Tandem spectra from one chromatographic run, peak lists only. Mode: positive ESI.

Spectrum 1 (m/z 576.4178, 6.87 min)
medium, 8-33%:
121.060; 133.088; 147.083; 163.111; 165.090; 171.065; 177.109; 234.191; 243.118; 278.219; 286.158; 289.186; 303.241; 318.198; 356.304; 447.258; 470.229; 573.219
strong, above 33% of base peak:
233.190; 277.214; 559.382; 560.391

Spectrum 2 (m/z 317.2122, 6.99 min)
weak, below 8%:
122.108; 205.127; 236.099; 257.132; 292.130; 315.191
medium, 8-33%:
126.065; 315.155
strong, above 33% of base peak:
317.208

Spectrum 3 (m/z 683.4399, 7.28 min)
weak, below 8%:
105.070; 109.107; 227.198; 271.146; 291.227; 293.172; 307.151; 365.131; 365.196; 387.108; 395.090; 395.203; 413.261; 415.217; 445.194; 667.382; 679.297; 680.347; 681.312
medium, 8-33%:
681.424
strong, above 33% of base peak:
683.431

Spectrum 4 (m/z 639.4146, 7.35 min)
weak, below 8%:
121.065; 171.066; 185.076; 199.092; 238.170; 249.194; 271.173; 271.212; 283.178; 315.172; 324.164; 329.157; 343.217; 360.205; 375.190; 405.304; 408.260; 513.255; 636.350; 636.405; 637.393
strong, above 33% of base peak:
639.408

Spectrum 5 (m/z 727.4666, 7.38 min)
weak, below 8%:
296.099; 299.952; 307.159; 309.108; 355.119; 397.282; 433.245; 450.352; 477.082; 519.323; 590.797; 723.507; 724.502; 725.333; 725.876
strong, above 33% of base peak:
727.460

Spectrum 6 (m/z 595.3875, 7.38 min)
weak, below 8%:
183.095; 192.108; 227.117; 343.099; 345.172; 348.071; 350.309; 351.217; 468.124; 552.243; 593.352
strong, above 33% of base peak:
595.381

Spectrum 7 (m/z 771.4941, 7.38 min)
weak, below 8%:
121.106; 133.090; 200.101; 227.199; 492.720; 753.435; 767.527; 768.522; 769.277
medium, 8-33%:
347.700
strong, above 33% of base peak:
771.485

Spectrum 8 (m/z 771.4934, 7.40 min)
weak, below 8%:
220.092; 287.151; 305.200; 473.955; 486.967; 767.546; 768.530; 769.310; 769.421
strong, above 33% of base peak:
771.489

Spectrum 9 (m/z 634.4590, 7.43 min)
weak, below 8%:
121.069; 133.086; 134.088; 149.129; 165.093; 167.109; 177.119; 273.227; 335.255; 423.326
medium, 8-33%:
149.089; 247.206; 309.194; 337.178; 407.235; 417.956; 466.395; 582.136; 617.426; 618.423; 619.442
strong, above 33% of base peak:
634.455

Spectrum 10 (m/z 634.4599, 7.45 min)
weak, below 8%:
133.087; 135.085; 148.086; 177.117; 210.126; 221.129; 304.210; 391.212; 409.940; 465.742; 585.274; 617.490
medium, 8-33%:
121.068; 244.122; 247.203; 248.213; 291.229; 535.210; 617.426; 618.429; 632.399
strong, above 33% of base peak:
634.453

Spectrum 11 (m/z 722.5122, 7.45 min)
weak, below 8%:
131.070; 177.106; 193.122; 413.263
medium, 8-33%:
133.091; 175.115; 247.200; 480.837; 489.265; 683.432; 705.476; 719.491; 720.399; 720.494
strong, above 33% of base peak:
722.506

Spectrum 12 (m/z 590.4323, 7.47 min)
medium, 8-33%:
121.063; 133.083; 143.087; 149.096; 177.111; 209.115; 247.205; 257.141; 265.170; 266.176; 283.185; 291.231; 301.142; 311.152; 331.173; 383.258; 509.273; 574.402; 588.359; 588.406
strong, above 33% of base peak:
573.398; 590.425

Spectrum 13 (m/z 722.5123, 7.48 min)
medium, 8-33%:
121.063; 131.071; 133.085; 145.100; 178.116; 191.108; 205.085; 247.205; 248.207; 291.228; 319.108; 332.165; 579.697; 586.825; 705.481; 706.490; 719.477; 720.422; 720.498
strong, above 33% of base peak:
722.503

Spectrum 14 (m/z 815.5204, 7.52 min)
weak, below 8%:
223.148; 332.082; 348.161; 376.190; 444.673; 462.357; 562.343; 645.304; 813.371; 813.572
strong, above 33% of base peak:
815.514

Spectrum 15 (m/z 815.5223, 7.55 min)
weak, below 8%:
184.095; 248.231; 542.061; 571.039; 811.525; 813.305; 813.386; 813.556
strong, above 33% of base peak:
815.513

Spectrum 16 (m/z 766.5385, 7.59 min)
medium, 8-33%:
221.149; 247.207; 291.227; 306.174; 307.148; 411.243; 656.389; 749.506; 750.494
strong, above 33% of base peak:
766.535

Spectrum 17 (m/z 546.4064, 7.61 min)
weak, below 8%:
166.090; 174.149; 335.259
medium, 8-33%:
105.069; 119.050; 121.064; 133.085; 156.075; 165.089; 177.110; 186.083; 235.139; 287.140; 291.232; 403.235; 404.238; 465.243; 531.375
strong, above 33% of base peak:
247.206; 529.372; 530.377; 546.399

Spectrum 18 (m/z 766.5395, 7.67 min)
weak, below 8%:
248.210; 375.290
medium, 8-33%:
103.071; 133.086; 143.085; 191.105; 247.204; 255.222; 291.233; 331.191; 494.730; 749.482; 763.956
strong, above 33% of base peak:
766.529

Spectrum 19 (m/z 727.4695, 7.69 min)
weak, below 8%:
105.072; 194.127; 249.219; 258.141; 287.149; 387.173; 569.243; 651.628; 669.652; 695.616; 707.482; 712.424; 713.429; 714.257; 723.502; 724.516; 725.513
strong, above 33% of base peak:
727.460

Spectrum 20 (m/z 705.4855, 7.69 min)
weak, below 8%:
135.118; 539.312
medium, 8-33%:
121.063; 131.069; 133.084; 147.080; 163.111; 175.095; 177.109; 191.103; 221.140; 247.204; 265.166; 266.168; 273.217; 291.233; 328.193; 335.256; 511.359; 580.353; 661.448
strong, above 33% of base peak:
705.479

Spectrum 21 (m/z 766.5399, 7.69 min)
medium, 8-33%:
191.108; 291.231; 375.244
strong, above 33% of base peak:
87.046; 184.065; 247.206; 249.224; 488.772; 749.494; 763.304; 763.500

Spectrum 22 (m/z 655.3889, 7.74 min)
weak, below 8%:
241.175; 251.083; 277.101; 449.681; 652.465; 653.424
medium, 8-33%:
606.386; 611.351; 647.832; 653.379
strong, above 33% of base peak:
655.381

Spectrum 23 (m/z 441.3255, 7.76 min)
weak, below 8%:
138.092; 248.209
medium, 8-33%:
105.071; 119.086; 121.064; 133.088; 165.092; 177.114; 192.106; 194.120; 209.115; 221.141; 247.200; 291.235; 294.002; 316.182; 323.269; 374.313; 412.712; 439.371
strong, above 33% of base peak:
315.179; 441.323

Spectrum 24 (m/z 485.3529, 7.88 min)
medium, 8-33%:
109.099; 118.078; 122.068; 135.081; 135.118; 147.079; 163.112; 165.092; 177.113; 209.117; 247.206; 248.209; 253.142; 292.230; 316.182; 361.213
strong, above 33% of base peak:
121.064; 133.086; 291.231; 359.207; 360.208; 485.348

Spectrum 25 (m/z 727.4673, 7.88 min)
weak, below 8%:
161.047; 179.041; 183.152; 273.957; 282.178; 391.155; 440.311; 521.528; 566.310; 568.276; 668.259
strong, above 33% of base peak:
727.457

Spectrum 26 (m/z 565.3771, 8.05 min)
weak, below 8%:
295.183; 562.341; 563.357
medium, 8-33%:
294.177
strong, above 33% of base peak:
293.173

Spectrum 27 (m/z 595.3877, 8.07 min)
weak, below 8%:
95.049; 105.067; 155.074; 159.119; 171.061; 190.173; 197.102; 205.117; 217.099; 239.128; 327.226; 329.698; 483.213; 559.784; 592.275; 592.332; 593.240; 593.380; 593.433
medium, 8-33%:
293.178; 294.179
strong, above 33% of base peak:
595.382

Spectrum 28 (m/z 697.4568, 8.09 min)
weak, below 8%:
75.889; 85.031; 181.101; 230.154; 261.147; 305.205; 347.711; 349.181; 370.271; 372.173; 379.221; 380.250; 382.261; 383.266; 424.250; 425.230; 597.323; 633.381; 695.342; 695.504
strong, above 33% of base peak:
697.449

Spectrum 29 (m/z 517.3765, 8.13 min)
weak, below 8%:
145.093; 153.091; 198.139; 441.541; 452.714; 499.361; 500.363; 514.320; 514.395; 515.359; 515.414
medium, 8-33%:
283.030
strong, above 33% of base peak:
517.370

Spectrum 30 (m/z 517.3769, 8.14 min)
weak, below 8%:
91.056; 109.101; 121.066; 156.075; 186.091; 205.154; 209.112; 240.147; 263.947; 299.215; 319.212; 325.088; 328.684; 385.148; 399.334; 462.332; 499.363; 514.394; 515.354
medium, 8-33%:
105.070; 500.362
strong, above 33% of base peak:
517.372

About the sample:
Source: Cyanobacteria
Instrument: maXis
Preparation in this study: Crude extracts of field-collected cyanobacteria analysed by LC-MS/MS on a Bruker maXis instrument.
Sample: material: field-collected marine cyanobacteria crude extract; method: maXis LC-MS/MS
Data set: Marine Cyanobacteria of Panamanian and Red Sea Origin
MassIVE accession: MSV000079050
